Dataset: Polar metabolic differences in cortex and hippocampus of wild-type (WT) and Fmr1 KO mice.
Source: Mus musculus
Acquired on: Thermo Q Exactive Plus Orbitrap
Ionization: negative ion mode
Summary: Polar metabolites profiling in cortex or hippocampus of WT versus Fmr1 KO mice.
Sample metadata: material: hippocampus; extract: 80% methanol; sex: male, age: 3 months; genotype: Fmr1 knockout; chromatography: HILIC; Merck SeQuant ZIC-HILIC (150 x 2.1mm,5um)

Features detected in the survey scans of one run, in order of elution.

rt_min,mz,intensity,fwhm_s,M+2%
1.69,342.134,3.8e4,4,-
1.69,297.207,3.6e4,4,-
1.69,269.212,2.6e5,24,-
1.69,221.154,8.6e4,18,-
1.69,236.105,8.4e4,17,-
1.69,255.215,6.8e4,14,-
1.69,293.143,5.2e4,13,-
1.69,287.223,5.2e4,16,-
1.69,239.129,5.0e4,26,-
1.69,255.197,4.9e4,10,-
1.69,280.167,4.4e4,17,-
1.69,325.158,4.2e4,14,-
1.71,524.300,3.1e5,27,-
1.71,80.263,1.9e5,7,-
1.71,623.195,1.2e5,7,-
1.71,233.154,1.1e5,20,-
1.71,241.072,1.0e5,14,-
1.71,255.070,7.8e4,11,-
1.71,341.180,7.5e4,12,-
1.71,319.228,6.9e4,13,-
1.71,255.032,6.1e4,9,-
1.71,249.078,5.4e4,14,-
1.71,269.085,5.3e4,13,-
1.71,222.144,4.6e4,9,-
1.71,310.157,3.6e4,6,-
1.71,250.145,3.6e4,13,-
1.71,243.116,3.5e4,6,-
1.71,481.259,3.5e4,7,-
1.71,652.309,3.1e4,7,-
1.71,249.149,7.9e4,11,-
1.71,401.186,7.6e4,16,-
1.71,277.145,5.8e4,13,-
1.71,643.289,4.9e4,22,-
1.71,315.254,4.8e4,16,-
1.71,293.107,4.5e4,10,-
1.71,367.214,3.4e4,33,-
1.73,597.305,3.0e5,23,-
1.73,213.186,2.9e5,17,-
1.73,80.337,1.4e5,7,-
1.73,195.138,9.0e4,14,-
1.73,225.186,8.5e4,13,-
1.73,237.186,8.4e4,10,-
1.73,235.170,8.4e4,26,-
1.73,311.654,8.3e4,13,-
1.73,241.181,8.2e4,16,-
1.73,337.185,7.3e4,20,-
1.73,584.358,7.2e4,32,-
1.73,268.068,6.9e4,9,-
1.73,283.192,6.8e4,17,-
1.73,802.439,6.5e4,7,-
1.73,355.160,5.8e4,6,-
1.73,272.231,5.3e4,19,-
1.73,377.200,5.1e4,14,-
1.73,283.147,4.9e4,10,-
1.73,323.153,4.2e4,11,-
1.73,297.170,3.5e4,13,-
1.74,255.222,1.3e5,23,-
1.74,257.212,5.3e4,14,-
1.74,227.165,5.2e4,14,-
1.74,335.223,4.3e4,13,-
1.74,496.269,4.0e4,26,-
1.76,206.162,1.6e5,34,-
1.76,197.154,8.2e4,9,-
1.76,731.024,8.1e4,7,-
1.76,295.228,6.2e4,23,-
1.76,285.134,5.2e4,22,-
1.76,239.165,4.6e4,17,-
1.76,296.296,3.5e4,10,-
1.76,500.279,3.3e4,14,-
1.76,313.238,9.0e4,20,-
1.76,478.294,3.7e4,26,-
1.76,385.260,3.1e4,7,-
1.78,211.133,2.7e5,14,-
1.78,351.185,1.3e5,10,-
1.78,241.054,1.3e5,9,-
1.78,213.149,1.1e5,14,-
1.78,207.138,8.9e4,14,-
1.78,929.975,5.2e4,6,-
1.78,787.455,4.7e4,6,-
1.78,267.160,4.1e4,10,-
1.78,521.734,3.7e4,4,-
1.78,251.165,3.4e4,7,-
1.79,480.310,1.4e5,28,-
1.79,333.207,1.0e5,13,-
1.79,315.197,8.2e4,13,-
1.79,243.196,6.6e4,12,-
1.79,369.219,5.5e4,14,-
1.79,263.129,3.5e4,9,-
1.79,445.296,3.5e4,11,-
1.79,589.365,3.5e4,9,-
1.79,624.316,3.5e4,24,-
1.80,209.154,3.1e5,10,-
1.80,452.278,9.7e4,26,-
1.80,81.338,8.1e4,12,-
1.80,295.122,7.7e4,10,-
1.80,183.138,7.6e4,16,-
1.80,81.301,6.4e4,6,-
1.80,311.223,5.9e4,24,-
1.80,228.233,4.6e4,16,-
1.80,287.186,3.8e4,12,-
1.80,251.129,3.5e4,3,-
1.80,237.149,3.5e4,13,-
1.80,256.101,3.3e4,7,-
1.80,291.124,3.3e4,11,-
1.81,351.218,2.4e5,11,-
1.81,409.236,1.8e5,23,-
1.81,435.252,7.1e4,22,-
1.81,233.118,5.1e4,13,-
1.81,299.186,4.6e4,17,-
1.81,544.268,3.8e4,22,-
1.81,524.280,3.4e4,14,-
1.81,644.503,3.0e4,16,-
1.83,721.681,2.6e5,19,-
1.83,80.337,2.3e5,9,-
1.83,169.122,1.1e5,14,-
1.83,80.374,9.7e4,14,-
1.83,953.014,8.3e4,6,-
1.83,741.041,7.6e4,14,-
1.83,74.023,6.7e4,13,-
1.83,365.164,5.8e4,23,-
1.83,371.244,5.4e4,12,-
1.83,167.107,5.4e4,9,-
1.83,297.137,3.8e4,14,-
1.83,329.190,3.2e4,10,-
1.83,343.176,3.1e4,9,-
1.83,498.290,5.9e4,14,-
1.83,582.342,4.6e4,30,-
1.83,255.100,4.3e4,7,-
1.85,189.055,1.1e5,10,-
1.85,724.358,1.1e5,14,-
1.85,270.208,9.6e4,13,-
1.85,249.032,7.1e4,9,-
1.85,85.028,6.7e4,10,-
1.85,116.053,6.4e4,6,-
1.85,283.155,4.7e4,23,-
1.86,253.039,5.0e4,7,-
1.88,249.113,2.7e5,10,-
1.88,155.107,1.8e5,17,-
1.88,406.148,9.2e4,10,-
1.88,199.133,8.4e4,13,-
1.88,329.233,7.4e4,15,-
1.88,215.165,7.3e4,13,-
1.88,149.009,6.0e4,9,-
1.88,947.016,5.9e4,12,-
1.88,290.187,5.0e4,17,-
1.88,229.144,4.8e4,17,-
1.88,929.474,4.6e4,6,-
1.88,337.169,4.1e4,9,-
1.88,229.180,3.5e4,13,-
1.88,268.139,3.3e4,19,-
1.88,227.038,1.0e5,11,-
1.88,494.326,3.8e4,22,-
1.88,357.229,3.4e4,13,-
1.88,513.272,3.0e4,14,-
1.90,221.081,2.4e5,7,-
1.90,201.113,1.7e5,9,-
1.90,185.117,1.2e5,24,-
1.90,153.091,9.5e4,17,-
1.90,155.070,5.9e4,9,-
1.90,273.134,5.2e4,19,-
1.90,113.060,5.1e4,9,-
1.90,90.026,5.1e4,10,-
1.90,255.066,5.0e4,7,-
1.90,73.028,5.0e4,7,-
1.90,169.086,4.9e4,6,-
1.90,127.075,4.1e4,7,-
1.90,256.192,3.5e4,10,-
1.90,329.176,3.0e4,9,-
1.90,301.145,3.0e4,13,-
1.90,354.237,4.0e4,12,-
1.92,103.502,1.1e5,14,-
1.92,512.269,8.2e4,17,-
1.92,213.089,6.6e4,7,-
1.92,80.964,6.4e4,22,-
1.92,808.550,5.5e4,7,-
1.92,137.060,5.4e4,6,-
1.92,189.131,4.9e4,14,-
1.92,116.927,4.6e4,6,-
1.92,288.255,4.1e4,9,-
1.92,85.827,3.7e4,7,-
1.92,393.263,3.4e4,10,-
1.95,199.043,7.8e4,7,-
1.95,200.129,7.7e4,6,-
1.95,343.131,7.0e4,9,-
1.95,220.146,5.4e4,22,-
1.95,170.996,5.0e4,6,-
1.95,255.365,4.7e4,9,-
1.95,238.108,4.5e4,9,-
1.95,223.133,4.1e4,17,-
1.95,288.091,3.8e4,6,-
1.95,528.689,3.5e4,3,-
1.95,298.669,3.5e4,10,-
1.95,353.233,2.0e5,11,-
1.95,301.158,1.3e5,13,-
1.95,340.626,1.2e5,10,-
1.95,299.223,3.4e4,14,-
1.97,328.213,7.8e4,10,-
1.97,146.024,7.7e4,24,-
1.97,303.138,4.9e4,6,-
1.97,322.779,3.0e4,7,-
